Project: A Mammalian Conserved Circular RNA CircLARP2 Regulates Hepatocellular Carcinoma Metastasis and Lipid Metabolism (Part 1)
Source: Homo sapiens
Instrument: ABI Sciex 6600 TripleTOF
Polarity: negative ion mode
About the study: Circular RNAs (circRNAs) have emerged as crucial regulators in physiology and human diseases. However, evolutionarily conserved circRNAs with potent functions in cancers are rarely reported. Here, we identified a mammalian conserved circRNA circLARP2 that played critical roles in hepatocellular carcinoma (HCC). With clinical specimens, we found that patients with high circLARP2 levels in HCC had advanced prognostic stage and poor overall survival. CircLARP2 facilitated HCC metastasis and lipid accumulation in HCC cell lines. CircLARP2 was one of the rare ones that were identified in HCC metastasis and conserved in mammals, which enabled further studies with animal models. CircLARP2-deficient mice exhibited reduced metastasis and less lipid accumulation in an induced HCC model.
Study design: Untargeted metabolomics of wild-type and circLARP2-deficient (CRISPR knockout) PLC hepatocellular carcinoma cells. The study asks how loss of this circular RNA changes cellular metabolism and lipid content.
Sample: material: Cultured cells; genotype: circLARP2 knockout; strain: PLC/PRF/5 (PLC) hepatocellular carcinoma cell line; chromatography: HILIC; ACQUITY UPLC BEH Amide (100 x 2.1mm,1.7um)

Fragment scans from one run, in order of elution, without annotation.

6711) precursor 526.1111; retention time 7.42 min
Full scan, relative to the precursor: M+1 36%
peak 524.435 13 | peak 483.085 51 | peak 426.020 13 | peak 414.077 51 | peak 346.054 13 | peak 323.022 100 | peak 306.075 26 | peak 301.049 13 | peak 300.048 91 | peak 282.054 13 | peak 282.042 26 | peak 280.024 13 | peak 259.031 13 | peak 243.028 13 | peak 229.024 13 | peak 229.005 26 | peak 211.001 26 | peak 197.056 26 | peak 192.992 26 | peak 153.058 13 | peak 151.041 13 | peak 150.974 13 | peak 111.022 51 | peak 105.995 13 | peak 96.970 38 | peak 78.958 51.

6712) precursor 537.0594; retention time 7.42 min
peak 526.116 19 | peak 405.015 4 | peak 404.990 6 | peak 386.984 7 | peak 384.993 4 | peak 326.037 4 | peak 325.030 100 | peak 324.023 32 | peak 323.030 59 | peak 307.044 4 | peak 307.034 4 | peak 292.961 4 | peak 290.956 4 | peak 282.023 4 | peak 274.958 4 | peak 272.958 6 | peak 213.008 6 | peak 211.003 7 | peak 98.972 4 | peak 96.969 7 | peak 78.959 9.

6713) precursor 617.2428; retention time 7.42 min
peak 617.234 100 | peak 600.233 4 | peak 599.228 58 | peak 581.215 5 | peak 557.021 4 | peak 537.034 3 | peak 502.228 14 | peak 484.204 15 | peak 483.218 4 | peak 453.209 3 | peak 453.159 21 | peak 409.171 7 | peak 373.167 6 | peak 347.173 3 | peak 338.130 4 | peak 337.154 14 | peak 325.033 5.

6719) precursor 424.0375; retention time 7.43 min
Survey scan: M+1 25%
peak 406.017 9 | peak 388.013 17 | peak 306.078 4 | peak 303.027 4 | peak 303.015 4 | peak 272.093 4 | peak 254.075 4 | peak 253.046 14 | peak 227.066 4 | peak 225.056 7 | peak 210.090 4 | peak 209.057 7 | peak 197.050 7 | peak 165.072 7 | peak 153.067 7 | peak 151.054 4 | peak 143.044 4 | peak 139.049 4 | peak 128.036 4 | peak 105.999 17 | peak 98.021 4 | peak 78.959 100 | peak 74.022 4.

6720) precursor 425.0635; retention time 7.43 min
peak 407.026 6 | peak 389.018 6 | peak 306.073 4 | peak 304.058 6 | peak 272.096 4 | peak 254.064 4 | peak 254.051 6 | peak 253.044 4 | peak 226.057 4 | peak 225.054 6 | peak 197.056 100 | peak 195.040 4 | peak 183.042 4 | peak 171.013 4 | peak 169.060 6 | peak 158.925 4 | peak 155.082 4 | peak 154.074 4 | peak 153.069 50 | peak 151.984 8 | peak 151.050 6 | peak 134.047 4 | peak 128.033 4 | peak 120.014 8 | peak 105.996 68 | peak 96.968 4 | peak 78.958 26 | peak 74.028 6.

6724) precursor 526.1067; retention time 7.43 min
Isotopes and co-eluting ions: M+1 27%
peak 526.107 100 | peak 483.114 8 | peak 414.084 5 | peak 354.051 2 | peak 323.020 7 | peak 320.092 2 | peak 300.046 6 | peak 286.109 2 | peak 282.036 2 | peak 229.011 2 | peak 211.075 2 | peak 210.999 2 | peak 197.058 9 | peak 192.992 3 | peak 175.016 1 | peak 167.083 1 | peak 153.074 1 | peak 153.058 1 | peak 150.979 1 | peak 143.043 1 | peak 138.976 1 | peak 134.043 1 | peak 119.037 1 | peak 111.019 3 | peak 105.999 2 | peak 96.972 3 | peak 96.962 1 | peak 78.960 7.

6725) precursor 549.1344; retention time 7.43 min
peak 526.110 100 | peak 483.092 6 | peak 469.163 18 | peak 462.090 12 | peak 430.035 18 | peak 429.170 6 | peak 429.024 6 | peak 428.027 24 | peak 416.030 6 | peak 414.081 6 | peak 346.057 36 | peak 346.031 12 | peak 328.040 6 | peak 323.030 18 | peak 319.037 6 | peak 304.038 6 | peak 300.041 6 | peak 282.038 6 | peak 280.015 6 | peak 241.048 6 | peak 210.999 6 | peak 192.992 12 | peak 171.006 6 | peak 150.973 6 | peak 96.961 12 | peak 78.959 18.

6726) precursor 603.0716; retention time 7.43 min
peak 603.074 46 | peak 549.127 5 | peak 526.120 3 | peak 402.993 5 | peak 384.974 3 | peak 381.983 8 | peak 380.014 100 | peak 362.009 12 | peak 282.031 17 | peak 176.938 4 | peak 158.927 22 | peak 96.969 3 | peak 78.957 3.

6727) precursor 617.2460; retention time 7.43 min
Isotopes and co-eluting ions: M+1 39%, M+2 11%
peak 617.245 100 | peak 603.088 2 | peak 600.237 8 | peak 599.229 58 | peak 581.212 8 | peak 502.200 10 | peak 484.204 10 | peak 483.216 2 | peak 453.165 12 | peak 409.175 4 | peak 380.014 2 | peak 373.170 4 | peak 338.138 7 | peak 337.147 9 | peak 158.929 2.

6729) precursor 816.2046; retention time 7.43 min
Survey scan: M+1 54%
peak 816.208 100 | peak 807.373 2 | peak 772.226 14 | peak 739.228 3 | peak 738.235 21 | peak 718.331 3 | peak 718.286 9 | peak 700.268 3 | peak 637.134 2 | peak 617.238 5 | peak 599.236 5 | peak 543.128 4 | peak 511.129 6 | peak 509.116 2 | peak 467.135 2 | peak 465.127 2 | peak 433.147 3 | peak 399.166 1 | peak 391.167 1 | peak 338.050 15 | peak 337.147 2 | peak 307.082 1 | peak 306.083 17 | peak 304.055 6 | peak 288.066 1 | peak 272.096 6 | peak 169.020 2 | peak 128.044 1.

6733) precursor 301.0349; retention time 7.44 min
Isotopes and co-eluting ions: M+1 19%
peak 241.008 52 | peak 188.963 5 | peak 138.981 9 | peak 120.970 7 | peak 96.968 5 | peak 78.960 100.

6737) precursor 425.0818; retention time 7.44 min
peak 306.085 4 | peak 304.051 5 | peak 254.082 4 | peak 197.060 60 | peak 195.038 4 | peak 183.040 4 | peak 153.071 48 | peak 143.049 4 | peak 125.074 4 | peak 120.013 4 | peak 105.995 100 | peak 78.960 16 | peak 74.023 4.

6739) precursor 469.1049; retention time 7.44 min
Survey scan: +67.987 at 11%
peak 436.149 20 | peak 307.111 27 | peak 293.079 73 | peak 275.066 49 | peak 241.083 34 | peak 220.092 20 | peak 215.105 80 | peak 215.064 20 | peak 197.092 27 | peak 197.060 57 | peak 192.033 20 | peak 171.074 100 | peak 169.065 13 | peak 160.068 13 | peak 153.105 27 | peak 153.069 60 | peak 151.052 13 | peak 150.024 13 | peak 143.051 65 | peak 127.087 13 | peak 119.034 13 | peak 118.061 20 | peak 118.049 34 | peak 114.054 13 | peak 100.037 27 | peak 89.029 13 | peak 86.028 13 | peak 74.027 13.

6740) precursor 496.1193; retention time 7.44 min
peak 496.116 15 | peak 320.095 30 | peak 318.079 22 | peak 304.060 51 | peak 286.107 22 | peak 272.093 15 | peak 272.082 15 | peak 254.084 15 | peak 240.102 15 | peak 215.105 30 | peak 213.097 15 | peak 211.073 30 | peak 197.096 15 | peak 197.058 100 | peak 195.044 15 | peak 192.035 15 | peak 171.077 30 | peak 169.060 15 | peak 167.080 15 | peak 153.065 30 | peak 143.044 22 | peak 134.048 22 | peak 118.046 15 | peak 105.993 15 | peak 99.057 7 | peak 96.965 7 | peak 88.039 15 | peak 78.960 15.

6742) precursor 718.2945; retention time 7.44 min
peak 718.286 100 | peak 701.257 4 | peak 700.275 28 | peak 683.283 1 | peak 682.258 12 | peak 674.273 2 | peak 656.232 1 | peak 638.234 4 | peak 604.047 1 | peak 600.231 1 | peak 599.215 15 | peak 581.222 4 | peak 554.226 1 | peak 554.203 1 | peak 536.188 2 | peak 492.180 1 | peak 483.225 2 | peak 474.192 2 | peak 456.209 1 | peak 380.009 4 | peak 347.174 1 | peak 347.163 1 | peak 337.160 4 | peak 337.136 2 | peak 319.132 1 | peak 282.050 1 | peak 282.033 2 | peak 176.929 1.

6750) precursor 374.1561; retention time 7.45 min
peak 312.145 15 | peak 258.152 23 | peak 245.107 23 | peak 227.103 15 | peak 212.965 15 | peak 210.104 8 | peak 209.087 8 | peak 196.105 8 | peak 195.075 8 | peak 183.110 30 | peak 178.883 15 | peak 171.006 100 | peak 153.027 15 | peak 152.994 55 | peak 146.044 15 | peak 143.043 8 | peak 138.060 8 | peak 132.029 8 | peak 130.085 8 | peak 128.033 89 | peak 127.049 8 | peak 116.069 15 | peak 115.000 8 | peak 109.038 8 | peak 96.970 15 | peak 96.012 8 | peak 88.038 8 | peak 78.958 30.

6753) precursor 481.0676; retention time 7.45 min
peak 347.058 11 | peak 305.043 15 | peak 303.032 22 | peak 272.093 9 | peak 271.056 29 | peak 259.042 6 | peak 253.048 100 | peak 243.026 20 | peak 241.021 6 | peak 227.070 9 | peak 225.050 51 | peak 209.054 15 | peak 197.052 6 | peak 196.026 11 | peak 181.064 9 | peak 179.041 6 | peak 178.012 6 | peak 177.039 9 | peak 171.009 9 | peak 165.068 11 | peak 160.005 9 | peak 158.928 9 | peak 153.062 6 | peak 143.046 27 | peak 134.043 6 | peak 111.021 14 | peak 105.998 9 | peak 78.960 11.

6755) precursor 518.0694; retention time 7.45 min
peak 406.022 4 | peak 388.010 4 | peak 347.058 4 | peak 346.051 100 | peak 326.034 4 | peak 304.063 20 | peak 272.089 15 | peak 211.003 4 | peak 192.037 6 | peak 175.016 4 | peak 143.048 5 | peak 128.033 4 | peak 114.053 4 | peak 78.956 9.

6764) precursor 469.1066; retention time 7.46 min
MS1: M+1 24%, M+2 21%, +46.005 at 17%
peak 348.077 17 | peak 316.115 6 | peak 293.081 30 | peak 275.075 12 | peak 247.075 6 | peak 241.085 41 | peak 226.097 6 | peak 215.103 28 | peak 213.090 9 | peak 213.082 6 | peak 197.092 12 | peak 197.060 18 | peak 195.047 6 | peak 183.042 6 | peak 176.021 6 | peak 171.077 26 | peak 171.006 100 | peak 169.062 9 | peak 153.103 6 | peak 153.070 12 | peak 143.054 6 | peak 143.046 20 | peak 127.084 6 | peak 118.047 23 | peak 105.989 6 | peak 86.024 6 | peak 78.958 12.

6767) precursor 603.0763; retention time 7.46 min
peak 497.102 4 | peak 384.977 6 | peak 381.978 13 | peak 380.017 100 | peak 362.009 12 | peak 361.985 6 | peak 306.075 6 | peak 304.060 31 | peak 286.049 4 | peak 282.038 25 | peak 272.089 11 | peak 210.088 4 | peak 192.027 6 | peak 176.938 7 | peak 175.018 6 | peak 158.928 21 | peak 128.034 6 | peak 114.056 6 | peak 96.969 4 | peak 78.959 6.

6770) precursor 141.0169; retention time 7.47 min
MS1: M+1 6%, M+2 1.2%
peak 59.952 4 | peak 59.017 100.

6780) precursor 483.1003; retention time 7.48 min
peak 308.077 7 | peak 307.074 42 | peak 306.075 19 | peak 305.061 7 | peak 273.091 11 | peak 272.089 11 | peak 271.061 5 | peak 271.047 7 | peak 255.082 5 | peak 255.044 5 | peak 254.086 5 | peak 253.046 7 | peak 225.046 7 | peak 198.058 52 | peak 197.056 100 | peak 196.069 5 | peak 178.031 5 | peak 177.031 7 | peak 169.062 5 | peak 168.989 7 | peak 154.068 26 | peak 153.069 21 | peak 143.046 9 | peak 107.993 7 | peak 106.998 11 | peak 105.998 31 | peak 96.968 58 | peak 78.959 5.

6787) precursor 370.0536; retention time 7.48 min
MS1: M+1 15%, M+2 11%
peak 370.057 65 | peak 148.971 5 | peak 96.970 12 | peak 78.958 100 | peak 78.918 5.

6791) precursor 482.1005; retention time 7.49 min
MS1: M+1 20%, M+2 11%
peak 306.070 19 | peak 304.053 6 | peak 272.089 7 | peak 254.073 7 | peak 197.056 100 | peak 177.033 5 | peak 171.006 18 | peak 153.067 28 | peak 143.043 4 | peak 105.996 30.

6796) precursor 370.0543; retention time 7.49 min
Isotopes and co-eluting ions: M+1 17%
peak 370.057 69 | peak 96.972 7 | peak 78.963 100.

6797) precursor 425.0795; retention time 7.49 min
peak 370.068 8 | peak 370.049 8 | peak 304.075 3 | peak 304.053 3 | peak 272.098 3 | peak 254.059 3 | peak 249.061 5 | peak 231.048 3 | peak 203.048 3 | peak 197.060 100 | peak 177.035 3 | peak 175.014 3 | peak 171.079 24 | peak 169.063 9 | peak 158.923 3 | peak 153.069 84 | peak 151.050 3 | peak 143.049 28 | peak 134.050 3 | peak 127.090 3 | peak 125.074 8 | peak 105.996 49 | peak 100.002 3 | peak 99.060 3 | peak 99.054 3 | peak 96.968 5 | peak 78.960 13 | peak 74.026 11.

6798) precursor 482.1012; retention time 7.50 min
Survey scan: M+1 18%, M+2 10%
peak 306.073 24 | peak 304.060 6 | peak 272.086 9 | peak 254.079 6 | peak 197.058 100 | peak 177.033 7 | peak 153.067 40 | peak 143.049 5 | peak 105.998 29.

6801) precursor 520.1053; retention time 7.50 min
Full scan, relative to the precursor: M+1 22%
peak 348.057 3 | peak 346.051 13 | peak 229.011 75 | peak 211.003 12 | peak 138.980 7 | peak 96.969 100 | peak 78.959 10.

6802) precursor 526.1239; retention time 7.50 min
peak 483.101 17 | peak 414.078 7 | peak 350.102 71 | peak 348.083 32 | peak 323.030 10 | peak 316.112 24 | peak 306.078 7 | peak 272.093 7 | peak 254.073 7 | peak 241.083 15 | peak 231.044 10 | peak 229.005 12 | peak 226.082 7 | peak 211.001 7 | peak 197.094 7 | peak 197.058 100 | peak 195.045 5 | peak 177.039 7 | peak 171.074 5 | peak 153.104 7 | peak 153.062 27 | peak 151.054 5 | peak 143.046 10 | peak 118.056 12 | peak 111.021 5 | peak 105.996 10 | peak 96.969 10 | peak 78.960 12.

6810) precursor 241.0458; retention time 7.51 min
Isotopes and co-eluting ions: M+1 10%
peak 160.920 8 | peak 153.069 23 | peak 125.038 15 | peak 123.053 39 | peak 96.972 23 | peak 78.957 100 | peak 66.040 15 | peak 66.028 8 | peak 59.016 8.

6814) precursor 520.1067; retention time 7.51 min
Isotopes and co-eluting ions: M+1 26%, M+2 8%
peak 395.072 6 | peak 370.060 3 | peak 370.044 3 | peak 346.049 5 | peak 339.079 6 | peak 337.074 3 | peak 326.040 3 | peak 305.107 3 | peak 305.093 5 | peak 230.018 3 | peak 229.009 100 | peak 219.041 3 | peak 217.026 3 | peak 211.001 31 | peak 197.062 3 | peak 192.987 3 | peak 185.059 5 | peak 177.030 3 | peak 171.041 5 | peak 155.045 5 | peak 143.043 3 | peak 138.980 10 | peak 123.053 3 | peak 96.968 67 | peak 78.958 20.

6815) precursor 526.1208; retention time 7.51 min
peak 483.085 11 | peak 414.089 11 | peak 351.107 11 | peak 350.104 100 | peak 348.093 68 | peak 323.032 28 | peak 316.120 23 | peak 306.073 17 | peak 300.045 17 | peak 254.073 11 | peak 241.078 46 | peak 229.015 84 | peak 211.003 23 | peak 197.086 11 | peak 197.056 91 | peak 192.990 11 | peak 171.079 11 | peak 153.109 11 | peak 153.098 11 | peak 153.064 23 | peak 138.980 17 | peak 118.049 11 | peak 111.015 11 | peak 105.998 17 | peak 100.005 6 | peak 99.056 6 | peak 96.969 59 | peak 78.960 35.

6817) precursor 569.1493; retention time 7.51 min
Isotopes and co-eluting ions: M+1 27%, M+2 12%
peak 569.144 23 | peak 565.042 27 | peak 384.974 8 | peak 324.031 4 | peak 323.025 100 | peak 322.046 7 | peak 320.980 4 | peak 241.013 4.

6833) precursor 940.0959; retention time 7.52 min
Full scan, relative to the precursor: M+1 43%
peak 940.108 100 | peak 937.133 1 | peak 805.034 1 | peak 634.069 1 | peak 611.043 5 | peak 587.039 2 | peak 587.009 1 | peak 565.049 4 | peak 384.974 1 | peak 323.025 4.

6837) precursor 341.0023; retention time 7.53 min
peak 211.001 9 | peak 171.004 7 | peak 168.990 4 | peak 138.978 6 | peak 96.972 100 | peak 78.958 55.

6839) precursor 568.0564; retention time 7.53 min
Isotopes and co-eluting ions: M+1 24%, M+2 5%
peak 568.062 90 | peak 406.008 5 | peak 405.001 4 | peak 387.991 6 | peak 386.995 8 | peak 385.989 5 | peak 384.980 4 | peak 326.065 4 | peak 326.032 100 | peak 325.033 57 | peak 324.031 95 | peak 323.980 5 | peak 323.025 56 | peak 322.982 5 | peak 320.977 4 | peak 282.033 4 | peak 244.013 4 | peak 243.015 6 | peak 242.015 5 | peak 241.011 6 | peak 213.008 5 | peak 211.003 5 | peak 158.927 8 | peak 96.977 4 | peak 96.968 5 | peak 80.963 4 | peak 78.962 19.

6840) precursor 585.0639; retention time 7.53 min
peak 585.056 45 | peak 568.082 5 | peak 568.045 9 | peak 542.054 9 | peak 473.027 7 | peak 381.023 5 | peak 380.014 100 | peak 363.968 5 | peak 362.001 81 | peak 344.000 9 | peak 326.050 5 | peak 326.029 9 | peak 325.023 9 | peak 324.028 12 | peak 323.027 5 | peak 300.043 7 | peak 284.009 9 | peak 282.040 41 | peak 264.030 7 | peak 260.964 7 | peak 251.941 7 | peak 176.940 14 | peak 171.988 22 | peak 158.921 37 | peak 111.025 4 | peak 111.019 4 | peak 96.968 7 | peak 78.960 12.

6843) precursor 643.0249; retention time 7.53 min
peak 625.009 19 | peak 607.007 20 | peak 590.002 4 | peak 588.978 13 | peak 444.944 5 | peak 401.992 8 | peak 400.998 19 | peak 382.992 79 | peak 364.980 9 | peak 323.022 18 | peak 322.041 100 | peak 318.989 4.

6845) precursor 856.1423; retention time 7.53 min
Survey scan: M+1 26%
peak 812.167 4 | peak 728.107 4 | peak 727.083 28 | peak 566.058 4 | peak 565.045 100 | peak 532.109 4 | peak 485.076 6 | peak 485.058 4 | peak 403.066 6 | peak 323.027 38 | peak 259.022 4.

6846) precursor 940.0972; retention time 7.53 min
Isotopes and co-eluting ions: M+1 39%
peak 940.104 100 | peak 937.168 1 | peak 937.142 1 | peak 922.079 1 | peak 856.155 1 | peak 856.130 1 | peak 805.058 1 | peak 805.010 1 | peak 727.106 1 | peak 634.087 1 | peak 634.059 1 | peak 612.027 1 | peak 611.033 4 | peak 565.055 1 | peak 384.971 1 | peak 305.009 1.

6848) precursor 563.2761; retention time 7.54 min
peak 482.965 16 | peak 465.958 11 | peak 464.981 21 | peak 464.945 21 | peak 403.987 11 | peak 402.996 47 | peak 385.995 11 | peak 384.994 84 | peak 339.007 21 | peak 338.991 21 | peak 324.043 11 | peak 324.028 11 | peak 323.037 100 | peak 305.019 16 | peak 272.954 11 | peak 241.017 21 | peak 238.995 11 | peak 238.895 46 | peak 225.843 11 | peak 210.995 5 | peak 208.994 11 | peak 192.994 5 | peak 176.942 21 | peak 158.932 26 | peak 148.970 5 | peak 111.024 5 | peak 96.968 21 | peak 78.962 16.

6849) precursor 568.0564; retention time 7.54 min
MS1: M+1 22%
peak 568.052 100 | peak 406.006 4 | peak 404.990 3 | peak 402.990 3 | peak 387.996 8 | peak 386.992 6 | peak 385.987 4 | peak 384.980 5 | peak 326.034 86 | peak 325.033 90 | peak 324.031 88 | peak 323.990 4 | peak 323.027 57 | peak 322.989 4 | peak 320.980 3 | peak 320.970 3 | peak 272.952 4 | peak 244.013 5 | peak 243.015 6 | peak 242.013 9 | peak 241.002 11 | peak 213.006 3 | peak 212.007 3 | peak 210.997 4 | peak 158.923 5 | peak 96.970 4 | peak 80.962 4 | peak 78.962 11.

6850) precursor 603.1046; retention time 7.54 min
peak 568.052 10 | peak 560.000 4 | peak 402.996 13 | peak 400.009 3 | peak 384.980 25 | peak 381.983 19 | peak 380.014 100 | peak 378.826 3 | peak 362.006 26 | peak 359.982 10 | peak 343.997 3 | peak 326.042 12 | peak 325.031 10 | peak 324.033 6 | peak 323.022 21 | peak 305.019 3 | peak 300.045 3 | peak 298.031 4 | peak 282.038 49 | peak 280.019 7 | peak 272.956 6 | peak 262.016 4 | peak 260.950 3 | peak 241.008 3 | peak 176.936 8 | peak 158.925 27 | peak 96.970 11 | peak 78.960 9.

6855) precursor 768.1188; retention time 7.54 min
peak 768.123 100 | peak 728.114 9 | peak 728.080 6 | peak 727.110 69 | peak 606.083 9 | peak 606.059 9 | peak 565.039 17 | peak 547.044 4 | peak 526.097 7 | peak 485.070 9 | peak 445.098 4 | peak 444.085 9 | peak 403.061 13 | peak 402.999 13 | peak 402.971 6 | peak 384.999 6 | peak 384.980 6 | peak 346.057 6 | peak 324.021 4 | peak 323.030 40 | peak 300.048 6 | peak 259.026 9.

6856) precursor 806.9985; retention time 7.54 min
peak 482.956 5 | peak 402.996 100.

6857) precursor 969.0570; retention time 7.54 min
peak 969.046 14 | peak 806.989 13 | peak 566.038 3 | peak 565.042 100 | peak 402.996 51.

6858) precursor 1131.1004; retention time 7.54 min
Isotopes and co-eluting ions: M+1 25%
peak 1131.101 50 | peak 969.068 16 | peak 889.056 4 | peak 806.997 4 | peak 727.091 3 | peak 566.051 4 | peak 565.049 100 | peak 402.987 6.

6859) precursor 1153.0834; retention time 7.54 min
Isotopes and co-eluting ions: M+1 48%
peak 1153.091 100 | peak 1131.134 3 | peak 1131.068 1 | peak 992.058 1 | peak 992.027 2 | peak 991.014 13 | peak 969.068 1 | peak 969.020 1 | peak 912.028 1 | peak 911.124 1 | peak 911.061 20 | peak 829.052 3 | peak 829.028 2 | peak 828.967 1 | peak 749.017 1 | peak 727.098 2 | peak 666.981 2 | peak 587.029 1 | peak 566.048 5 | peak 565.045 33 | peak 403.002 1 | peak 402.982 1 | peak 323.042 1 | peak 323.025 2.

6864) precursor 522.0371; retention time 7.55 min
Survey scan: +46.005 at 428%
peak 522.038 100 | peak 464.954 27 | peak 424.056 8 | peak 388.029 8 | peak 384.996 16 | peak 384.980 16 | peak 352.045 12 | peak 341.968 8 | peak 323.027 8 | peak 320.977 26 | peak 280.024 75 | peak 272.959 8 | peak 272.952 4 | peak 262.006 4 | peak 259.022 8 | peak 254.938 8 | peak 241.013 53 | peak 240.256 4 | peak 231.993 4 | peak 198.917 4 | peak 176.932 4 | peak 164.033 8 | peak 158.928 16 | peak 150.978 4 | peak 138.054 4 | peak 96.983 8 | peak 96.972 33 | peak 78.960 16.

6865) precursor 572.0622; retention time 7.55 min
peak 572.054 100 | peak 554.011 20 | peak 522.047 60 | peak 474.064 20 | peak 464.954 20 | peak 461.012 40 | peak 460.984 20 | peak 460.020 40 | peak 459.998 40 | peak 409.982 40 | peak 402.987 20 | peak 384.980 20 | peak 362.020 20 | peak 348.015 20 | peak 327.966 20 | peak 323.015 20 | peak 320.982 20 | peak 280.014 20 | peak 176.936 20 | peak 158.916 20 | peak 78.960 60.

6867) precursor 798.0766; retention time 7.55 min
peak 709.018 5 | peak 666.995 5 | peak 587.022 20 | peak 566.061 5 | peak 565.045 100 | peak 323.027 5.
